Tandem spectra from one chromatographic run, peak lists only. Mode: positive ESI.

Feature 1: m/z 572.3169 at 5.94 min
95.0875(6) 156.0781(5) 194.0303(5) 207.0049(16) 225.0134(4) 238.2518(100) 239.2541(23) 256.2595(8) 257.2660(7) 286.0675(25) 336.2291(17) 337.2308(4) 415.2678(6) 480.2702(39) 481.2675(12) 570.3918(5)

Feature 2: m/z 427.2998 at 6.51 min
115.0357(15) 121.1078(2) 145.1011(3) 147.1136(3) 149.0963(5) 149.1357(2) 159.1187(5) 161.1288(4) 187.1469(4) 189.1288(2) 189.1615(4) 199.1440(4) 213.1567(2) 214.1682(2) 215.1777(2) 217.1579(2) 219.1738(2) 335.1895(3) 335.2546(3) 353.1982(3) 354.2115(2) 427.3002(100)

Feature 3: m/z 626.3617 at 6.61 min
142.0254(4) 207.0043(15) 243.0246(11) 286.0662(35) 292.2974(100) 293.3009(21) 310.3062(12) 311.3146(4) 390.2728(17) 534.3134(39) 535.3147(10) 623.0287(12) 626.3621(5)

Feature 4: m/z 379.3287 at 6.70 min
349.3184(100) 350.3214(19) 379.3291(11)

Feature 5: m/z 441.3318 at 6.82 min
105.0704(65) 107.0847(91) 130.0630(77) 142.0912(51) 145.0993(88) 147.1193(86) 158.0582(100) 161.0103(52) 161.1330(62) 163.1428(58) 171.1167(56) 176.1480(51) 187.1442(97) 201.1605(72) 239.1768(58) 266.2804(91) 275.1604(62) 395.3311(76) 397.3170(97) 398.3268(65) 423.3138(58) 439.3241(83)

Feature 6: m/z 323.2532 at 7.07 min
83.0842(6) 95.0858(11) 97.1264(4) 102.0909(5) 106.0715(5) 107.0852(13) 115.0520(4) 121.1003(6) 135.1117(6) 149.1288(8) 203.1028(5) 212.0208(4) 228.9731(5) 247.2463(5) 248.1245(5) 265.2484(5) 281.1300(5) 292.2385(5) 301.1635(6) 321.2090(6) 321.3228(100) 323.2556(16)

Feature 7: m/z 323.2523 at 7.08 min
91.0499(7) 97.0644(10) 97.0974(7) 107.1001(6) 109.0984(15) 121.0996(6) 122.0310(7) 125.0957(7) 131.0833(13) 153.1278(8) 174.0003(7) 186.2195(9) 189.1225(7) 192.1114(7) 200.1147(7) 234.2280(6) 265.2451(10) 270.1342(6) 295.1916(6) 321.1951(9) 321.3229(100) 323.2519(18)

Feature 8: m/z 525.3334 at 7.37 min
104.1072(2) 134.9996(2) 140.0660(2) 155.0111(2) 156.0790(2) 166.0665(2) 173.0178(3) 184.0728(23) 231.2030(2) 244.2119(2) 258.1082(2) 271.1200(2) 280.1635(2) 311.8012(2) 336.1931(2) 341.3033(11) 343.1899(2) 442.3310(2) 482.3601(2) 506.3487(3) 522.8227(2) 525.3339(100)

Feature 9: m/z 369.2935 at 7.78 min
84.9608(5) 91.0557(7) 98.0073(6) 111.0801(6) 117.0704(6) 121.0997(13) 132.1028(13) 133.0977(8) 140.1107(5) 145.1064(5) 147.1163(5) 153.1221(5) 170.1558(6) 171.1130(10) 179.1133(6) 198.1828(7) 239.1808(7) 282.2771(7) 322.3083(7) 352.3539(18) 367.1893(36) 369.2929(100)

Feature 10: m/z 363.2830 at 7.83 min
112.9912(6) 117.0681(6) 126.9854(6) 130.9994(11) 138.0967(11) 149.0085(9) 151.0072(7) 157.0150(7) 166.9965(8) 170.9926(11) 174.9866(12) 178.9841(10) 180.9993(6) 184.9827(11) 185.0100(8) 189.0002(13) 201.0144(7) 203.0216(6) 224.0330(7) 225.0326(6) 317.1960(8) 363.2843(100)

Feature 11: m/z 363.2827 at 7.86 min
131.0000(62) 140.9830(100) 142.9795(37) 149.0092(45) 151.0034(49) 153.9907(37) 154.9977(42) 157.0130(42) 166.9996(43) 168.9946(52) 170.9930(35) 176.9853(33) 181.0133(36) 185.0083(63) 186.9984(41) 189.0043(88) 190.9992(63) 201.0006(36) 209.0112(32) 211.0225(31) 223.0241(52) 361.2667(54)

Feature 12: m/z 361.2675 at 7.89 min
130.9974(52) 140.9840(100) 148.9897(24) 149.0084(23) 153.0152(25) 154.9970(25) 157.0136(23) 158.9930(24) 166.9982(90) 168.9780(21) 169.0145(25) 170.9936(24) 175.0229(20) 177.0182(25) 178.9775(23) 178.9985(21) 185.0089(45) 186.9917(24) 189.0041(42) 190.9991(28) 201.0082(21) 209.0085(29)

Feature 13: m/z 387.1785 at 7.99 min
140.9823(64) 142.9809(28) 142.9973(30) 149.0103(28) 153.9900(50) 154.9969(25) 158.9930(35) 163.0038(22) 166.9967(75) 168.0081(21) 170.9941(46) 174.9876(100) 177.0207(23) 181.0146(32) 185.0089(50) 187.0013(32) 189.0028(96) 190.9996(58) 197.0177(22) 203.0260(22) 209.0089(56) 211.0248(28)

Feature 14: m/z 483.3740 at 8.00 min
175.0827(2) 178.0320(2) 185.0045(3) 195.0052(2) 207.0121(2) 209.0840(3) 225.0416(2) 233.0580(2) 283.0774(2) 301.9182(2) 307.9654(2) 369.2070(3) 380.1807(2) 442.3727(2) 453.3689(12) 454.3673(7) 455.3622(2) 464.3203(3) 465.3104(2) 465.4127(2) 481.3594(8) 483.3745(100)

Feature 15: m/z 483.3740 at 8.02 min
86.0699(3) 94.0668(4) 103.0554(3) 137.0573(3) 158.0588(5) 162.0184(9) 175.0847(9) 180.9630(3) 190.1656(3) 200.0248(3) 219.0793(7) 248.8972(4) 268.2971(4) 282.0961(3) 286.0847(8) 299.0598(4) 334.1664(3) 391.2295(4) 454.3675(6) 481.3161(5) 481.3589(22) 483.3734(100)

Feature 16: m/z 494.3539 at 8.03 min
147.1138(4) 155.0112(7) 307.1019(4) 322.3419(100) 323.3471(28) 340.3528(27) 341.3580(7) 420.3171(6) 476.3315(4) 477.3440(5) 492.3780(5) 494.3518(6)

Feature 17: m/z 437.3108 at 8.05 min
97.1001(17) 109.0997(11) 112.9992(100) 118.0632(47) 122.1030(12) 130.0629(34) 133.0998(17) 147.1102(19) 157.0726(43) 158.0574(25) 159.1160(11) 161.1293(18) 163.1467(17) 169.0268(41) 175.0840(44) 187.1453(12) 191.1752(17) 201.1599(13) 203.1753(41) 209.8677(12) 210.8811(15) 434.3714(11)

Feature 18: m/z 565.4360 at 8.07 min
154.1620(2) 160.1210(2) 172.9652(2) 181.1139(2) 182.1617(2) 193.9918(2) 198.9693(2) 201.1093(2) 248.2000(2) 277.8937(2) 293.2087(12) 294.2082(6) 295.2213(11) 296.2255(4) 307.0266(2) 353.9445(2) 458.7033(2) 481.3970(2) 521.3578(2) 562.4921(3) 563.4847(2) 565.4354(100)

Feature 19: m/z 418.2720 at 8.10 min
86.0954(5) 95.0853(5) 106.0648(68) 108.0802(7) 118.0637(13) 120.0415(8) 120.0818(7) 123.0428(4) 130.0628(9) 132.0789(4) 132.0990(6) 134.0572(8) 135.1156(5) 144.0776(6) 145.0992(5) 146.0956(8) 288.1972(4) 366.2740(31) 384.2845(100) 385.2847(14)

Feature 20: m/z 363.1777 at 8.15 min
130.9985(23) 140.9836(60) 142.9974(22) 157.0148(44) 158.9923(28) 161.0093(25) 165.0027(20) 166.9977(50) 167.0348(20) 170.9950(39) 172.9874(33) 174.9889(100) 175.0260(20) 177.0190(23) 182.9916(38) 184.9862(21) 189.0030(93) 190.9998(37) 203.0175(22) 213.0414(21) 239.0544(20) 345.2069(24)

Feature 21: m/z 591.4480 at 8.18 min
293.2025(15) 294.2051(2) 321.2336(15) 322.2373(3) 591.4478(100)

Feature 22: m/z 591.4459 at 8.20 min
293.2017(15) 294.2040(3) 321.2318(15) 322.2336(3) 323.2409(1) 591.4455(100)

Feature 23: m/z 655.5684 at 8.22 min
337.2625(17) 338.2652(7) 339.2781(100) 340.2807(23)

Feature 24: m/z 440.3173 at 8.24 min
85.9430(2) 110.0622(2) 121.1025(2) 133.0996(2) 147.1125(2) 158.0322(12) 160.0426(4) 175.0381(2) 176.0395(3) 178.9922(3) 185.0828(2) 189.1667(2) 199.0673(4) 201.1583(2) 202.1254(2) 202.9965(2) 203.1710(2) 305.2754(17) 306.2747(2) 369.1876(6) 382.2715(2) 440.3167(100)

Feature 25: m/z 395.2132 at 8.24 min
116.9801(23) 142.9988(20) 145.0128(16) 148.9601(27) 156.9758(19) 157.0132(27) 158.9904(17) 161.0088(21) 170.9905(33) 173.0071(34) 174.9866(100) 176.9821(43) 177.0018(38) 181.0481(26) 185.0075(26) 187.0217(17) 189.0027(96) 190.9982(36) 191.0155(24) 199.0242(23) 203.0197(18) 367.1892(18)

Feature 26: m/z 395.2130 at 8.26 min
116.9734(18) 130.9966(19) 142.9967(16) 145.0141(15) 148.9599(35) 156.9777(15) 157.0128(18) 158.9935(11) 161.0033(11) 163.0212(14) 167.0339(11) 170.9927(27) 173.0097(17) 174.9876(100) 176.9827(24) 177.0016(27) 185.0069(21) 189.0026(57) 191.0188(13) 199.0231(11) 209.0793(12) 213.0386(10)

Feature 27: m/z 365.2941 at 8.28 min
140.9847(10) 145.0106(8) 155.0172(9) 157.0136(10) 161.0062(10) 163.0019(9) 164.9949(7) 167.0013(14) 170.9914(12) 174.9841(18) 185.0074(16) 189.0017(20) 195.0626(8) 197.0539(9) 228.0285(10) 306.1550(8) 318.3022(7) 346.2992(29) 347.3055(14) 360.1697(8) 363.2908(15) 365.2939(100)

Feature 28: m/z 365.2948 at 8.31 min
79.0534(4) 97.1087(4) 112.0749(4) 122.0988(6) 124.0739(6) 134.9680(4) 136.0721(5) 138.0971(6) 143.0349(3) 151.0992(3) 152.1043(5) 160.0264(4) 166.9893(4) 194.1500(6) 247.2373(5) 250.2180(3) 264.2271(4) 278.2420(4) 346.3061(18) 347.3039(10) 363.2840(13) 365.2955(100)

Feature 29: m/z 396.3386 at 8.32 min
86.0959(82) 93.0681(7) 97.1012(4) 107.0777(5) 109.0997(5) 132.0994(100) 132.1357(4) 135.1135(18) 174.9893(6) 247.2361(6) 265.2435(6)

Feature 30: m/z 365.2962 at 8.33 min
121.0238(4) 122.0924(4) 153.9968(3) 157.0668(4) 158.0538(4) 159.1160(4) 161.0046(4) 177.0052(4) 181.0492(4) 184.1532(4) 185.0121(4) 207.1354(4) 211.0134(4) 219.0062(4) 220.2260(3) 261.0110(4) 294.2766(4) 340.0569(4) 346.3072(6) 347.3033(4) 363.2764(15) 365.2962(100)

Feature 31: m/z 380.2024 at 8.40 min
130.9977(35) 140.9811(26) 142.9989(16) 149.0070(18) 153.9901(16) 156.9761(18) 157.0129(40) 161.0092(16) 167.0345(27) 170.9918(29) 171.0299(23) 174.9870(87) 176.9853(16) 181.0497(32) 185.0066(86) 189.0022(100) 190.9962(17) 199.0220(56) 203.0164(46) 209.0794(19) 335.1581(20) 337.1631(20)

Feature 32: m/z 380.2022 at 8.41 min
116.9828(15) 130.9975(38) 142.9976(17) 151.0006(16) 153.0172(18) 157.0125(21) 161.0082(26) 163.0046(15) 167.0342(22) 170.9923(57) 171.0277(15) 174.9868(64) 176.9822(28) 181.0506(16) 185.0076(63) 187.0030(21) 189.0023(100) 190.9970(32) 199.0227(42) 203.0181(42) 213.0404(23) 337.1678(15)

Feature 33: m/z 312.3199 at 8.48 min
102.0928(3) 110.0998(2) 112.0235(3) 119.0825(5) 149.0599(2) 158.1517(2) 163.1435(3) 172.1625(3) 242.2434(53) 243.2468(12) 312.3196(100)

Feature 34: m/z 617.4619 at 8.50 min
319.2171(100) 320.2208(21) 321.2333(67) 322.2361(15) 617.4626(32)

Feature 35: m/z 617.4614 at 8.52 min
319.2165(100) 320.2176(13) 321.2335(62) 322.2375(12) 617.4560(20)

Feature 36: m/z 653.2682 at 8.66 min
99.0244(6) 147.1137(10) 273.0272(5) 329.0898(27) 330.0923(6) 352.9942(22) 409.0550(44) 410.0563(7) 485.0823(8) 541.1442(56) 542.1492(19) 543.1501(4) 597.2076(100) 598.2111(31) 599.2062(7) 653.2679(64)

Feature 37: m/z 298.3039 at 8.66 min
83.0843(5) 106.0642(5) 111.1173(5) 112.9078(5) 114.0865(5) 135.1105(4) 148.9361(5) 152.9816(5) 153.0251(6) 158.1538(5) 177.0999(6) 192.8685(4) 209.8971(4) 210.8741(4) 220.8806(11) 232.8636(4) 238.0601(4) 246.8994(4) 257.1104(4) 261.2356(4) 271.8915(4) 298.3034(100)

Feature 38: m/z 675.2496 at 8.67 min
407.1326(54) 408.1365(9) 599.2184(3) 655.2705(3) 675.2481(100)

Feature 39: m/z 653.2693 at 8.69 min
147.1126(23) 175.0108(7) 189.1601(8) 196.9994(6) 239.0461(7) 255.0199(10) 273.0299(12) 311.0771(6) 329.0905(25) 352.9969(30) 385.1533(6) 409.0518(52) 410.0555(10) 411.0575(5) 485.0851(12) 486.0899(5) 541.1434(81) 542.1464(23) 543.1405(6) 597.2053(100) 598.2101(32) 653.2698(50)

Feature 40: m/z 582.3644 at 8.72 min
95.0880(8) 106.0462(13) 133.1000(9) 145.1032(9) 149.0278(8) 158.1456(11) 163.1428(10) 173.0166(7) 177.0287(7) 183.0300(7) 184.0690(36) 203.0674(7) 225.1656(7) 266.1937(9) 298.1341(10) 303.2745(8) 312.2911(8) 323.3253(9) 343.1784(7) 397.3605(100) 398.3652(48) 410.3559(25)

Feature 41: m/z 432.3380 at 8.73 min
112.0806(4) 120.0784(45) 121.0797(8) 130.9970(10) 138.0520(28) 139.0575(5) 149.0052(6) 161.0097(6) 166.0460(100) 166.0824(15) 167.0449(17) 168.0528(4) 171.9960(4) 173.0233(4) 174.9887(5) 179.0324(7) 189.0006(18) 190.9975(15) 199.0243(8) 215.0133(6) 217.0306(7) 430.2786(5)

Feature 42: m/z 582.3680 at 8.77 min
98.9826(15) 133.0978(8) 137.1317(5) 155.0069(8) 161.1027(6) 165.0360(5) 184.0715(7) 191.0029(5) 203.1322(6) 262.2455(6) 280.8889(6) 303.1051(5) 318.2829(5) 349.9263(5) 356.0582(6) 397.3585(100) 398.3592(18) 410.3560(15) 434.3579(5) 436.3812(8) 477.3392(8) 487.3961(5)

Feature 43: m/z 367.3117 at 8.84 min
105.0344(8) 107.0560(5) 113.9419(6) 125.0980(7) 127.0351(7) 136.0902(5) 138.0879(7) 147.1098(7) 152.1001(5) 166.1148(5) 169.1021(7) 246.1285(7) 263.1891(5) 267.0934(5) 291.1470(5) 299.0458(5) 307.1606(5) 309.1019(6) 345.8340(5) 348.3186(6) 349.3181(5) 367.3123(100)

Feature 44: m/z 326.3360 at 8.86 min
88.0747(3) 102.0917(5) 144.1371(5) 256.2589(80) 257.2615(10) 326.3358(100)

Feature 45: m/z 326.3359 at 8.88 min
116.1122(5) 133.9689(5) 142.1116(4) 142.1261(5) 147.9592(5) 156.1710(4) 157.0063(5) 158.1552(5) 210.8755(4) 211.1501(4) 215.8947(6) 223.8625(5) 223.8855(4) 235.8846(7) 240.8619(4) 244.8893(6) 253.9003(5) 256.2578(65) 257.2674(9) 272.0856(5) 282.2652(6) 326.3358(100)

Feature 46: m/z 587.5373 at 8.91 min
93.0728(1) 145.0991(1) 153.1322(1) 159.1170(1) 160.0855(2) 187.1450(2) 191.1386(1) 195.0826(1) 222.1539(1) 271.1644(1) 279.2253(3) 280.2321(1) 317.1756(1) 331.3087(1) 396.2419(1) 459.1736(1) 504.2058(1) 552.4331(1) 554.4774(1) 569.3573(2) 585.3751(2) 587.5367(100)

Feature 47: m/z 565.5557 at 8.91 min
250.2485(6) 281.2914(10) 282.2741(100) 283.2793(23) 299.3003(23) 309.3202(23) 310.3047(100) 311.3073(22) 327.3306(13) 328.3305(4) 565.5541(7)

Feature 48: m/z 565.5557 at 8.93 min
281.2883(12) 282.2740(100) 283.2762(18) 299.3025(14) 300.3024(4) 309.3186(10) 310.3040(91) 311.3062(16) 327.3274(11)

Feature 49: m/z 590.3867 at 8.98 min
149.0540(4) 289.2607(2) 295.1543(3) 442.3409(8) 571.5438(3) 587.0552(2) 587.5384(60) 588.5371(45) 590.3894(100)

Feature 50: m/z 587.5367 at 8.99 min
124.9972(2) 132.0491(2) 157.1029(2) 159.0734(2) 161.0883(4) 183.1103(2) 209.0785(2) 224.1325(2) 241.1534(2) 253.0724(3) 263.1819(2) 265.1068(3) 269.1327(2) 303.2808(2) 307.0857(3) 323.2905(2) 396.2756(2) 425.1308(3) 425.3836(4) 501.3388(3) 570.4949(2) 587.5371(100)

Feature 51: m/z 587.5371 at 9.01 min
83.0831(6) 107.0834(7) 155.1171(5) 178.0652(4) 189.1615(4) 197.0896(5) 209.1303(5) 220.0243(4) 247.1309(4) 282.2659(4) 291.2305(6) 327.1710(4) 346.1451(4) 347.2950(5) 359.7052(4) 360.3204(4) 395.3492(4) 414.2524(4) 447.7044(5) 558.0170(4) 585.4300(7) 587.5379(100)

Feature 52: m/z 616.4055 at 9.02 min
119.0844(1) 184.1606(1) 307.2744(1) 319.1270(1) 329.2143(1) 331.9486(1) 337.2442(1) 393.1572(1) 422.6924(1) 438.0649(1) 468.3500(3) 468.5029(1) 469.3557(2) 470.3599(1) 473.9406(1) 475.3426(1) 476.4455(1) 491.6705(1) 539.9954(1) 560.1183(1) 570.3941(1) 616.4028(100)

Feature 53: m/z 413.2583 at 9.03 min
107.0796(10) 124.1194(8) 160.0436(8) 171.0033(7) 187.1445(7) 189.0135(44) 190.0164(16) 193.1944(9) 197.0412(9) 203.1763(12) 214.1570(7) 215.1399(10) 216.9780(8) 244.1096(7) 271.1936(6) 284.2423(6) 301.1339(97) 302.1396(7) 319.1506(8) 333.8342(7) 367.3779(7) 413.2607(100)

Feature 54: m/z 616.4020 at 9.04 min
107.0406(3) 152.0473(3) 165.1279(3) 170.9859(3) 177.1009(3) 184.0560(3) 194.0572(3) 227.0473(5) 227.8343(3) 232.1364(3) 236.1648(3) 272.0394(3) 272.0597(3) 295.2535(3) 353.7094(3) 391.2691(3) 413.2542(3) 468.3462(11) 470.7134(3) 509.1795(4) 535.2487(3) 616.4020(100)

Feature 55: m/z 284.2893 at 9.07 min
96.0810(5) 97.1063(7) 117.9563(5) 133.9730(16) 144.0881(4) 148.9565(5) 151.0564(4) 172.8618(6) 186.8646(5) 201.0853(5) 202.8540(5) 207.1106(4) 219.8727(4) 225.8859(4) 226.8931(4) 228.8868(7) 233.8911(9) 251.9068(7) 265.1384(4) 266.2779(23) 281.8944(5) 284.2892(100)

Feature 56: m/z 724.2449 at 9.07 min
101.0702(18) 667.1853(7) 683.2198(100) 684.2217(41) 685.2181(47) 686.2191(12)

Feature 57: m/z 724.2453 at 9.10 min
101.0693(4) 667.2018(5) 668.2002(5) 683.2197(100) 684.2222(40) 685.2205(48) 686.2153(9) 687.2045(5)

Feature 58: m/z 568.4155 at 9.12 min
119.0868(31) 133.1001(30) 143.0818(29) 145.0996(62) 157.0983(50) 159.1145(33) 169.0985(18) 171.1116(46) 173.1286(26) 183.1116(20) 185.1283(23) 195.1120(28) 197.1281(48) 207.1122(17) 209.1270(39) 223.1410(26) 282.2732(89) 283.2747(21) 310.3047(100) 311.3047(34) 338.2539(25) 476.3584(17)

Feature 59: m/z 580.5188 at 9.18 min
97.0293(5) 184.0661(18) 252.2640(17) 264.2631(100) 265.2699(19) 282.2737(16) 283.2623(4) 328.7112(4) 342.2328(5) 397.3700(6) 577.5372(4)

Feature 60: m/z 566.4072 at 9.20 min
209.1277(8) 211.1464(6) 216.0584(7) 228.1342(6) 280.2562(6) 281.2855(12) 282.2743(75) 283.2751(14) 286.2116(31) 287.2173(9) 298.2683(6) 299.3001(11) 310.3040(61) 311.3122(10) 327.3297(13) 328.3458(6) 394.3954(24) 400.2784(42) 401.2833(15) 425.3884(100) 426.3894(20) 531.5178(6)

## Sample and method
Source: Mus musculus
Acquired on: impact
Health: healthy
Method: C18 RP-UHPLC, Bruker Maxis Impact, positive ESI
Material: caecum tissue
Extract: methanol-water (1:1)
Project: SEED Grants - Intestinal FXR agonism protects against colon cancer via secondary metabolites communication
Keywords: SEED Grants, Mouse, GNPS, Metabolomics
Accession: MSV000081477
